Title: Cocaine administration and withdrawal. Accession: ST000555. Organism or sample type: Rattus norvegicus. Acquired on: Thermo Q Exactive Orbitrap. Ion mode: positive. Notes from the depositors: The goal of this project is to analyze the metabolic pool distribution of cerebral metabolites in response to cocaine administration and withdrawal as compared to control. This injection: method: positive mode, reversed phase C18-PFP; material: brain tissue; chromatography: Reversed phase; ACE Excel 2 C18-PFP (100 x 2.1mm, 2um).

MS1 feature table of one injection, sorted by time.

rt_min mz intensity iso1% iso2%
4.56 833.4 7.2e4 75 -
4.56 590.8 7.0e4 - -
4.56 908.1 5.9e4 55 -
4.56 897.5 5.3e4 - -
4.56 907.2 5.1e4 - -
4.56 479.7 4.7e4 - -
4.56 578.3 4.5e4 - -
4.56 582.0 4.5e4 - -
4.56 829.3 4.0e4 56 -
4.56 900.8 3.4e4 - -
4.56 115.2 3.3e4 - -
4.56 951.8 3.1e4 - -
4.57 889.5 1.4e5 - -
4.57 822.0 9.8e4 58 -
4.57 827.8 7.7e4 - -
4.57 586.7 6.6e4 48 -
4.57 842.6 5.2e4 61 -
4.57 910.4 4.9e4 - -
4.57 835.3 4.1e4 52 -
4.57 602.6 3.2e4 - -
4.57 821.8 6.8e4 84 -
4.57 588.9 4.1e4 - -
4.57 839.5 3.1e4 - -
4.58 601.9 7.9e4 35 -
4.58 827.2 6.1e4 33 -
4.58 608.6 4.9e4 42 -
4.58 211.1 4.8e4 - -
4.58 488.6 4.7e4 - -
4.58 597.5 3.7e4 - -
4.58 593.0 3.5e4 - -
4.58 406.3 3.4e4 - -
4.58 600.2 3.1e4 - -
4.59 497.4 8.0e4 - -
4.59 612.7 5.7e4 - -
4.59 613.7 4.6e4 - -
4.59 489.5 3.4e4 - -
4.59 254.2 1.5e5 - -
4.59 506.0 8.6e4 - -
4.59 268.9 5.9e4 - -
4.59 506.9 5.8e4 40 -
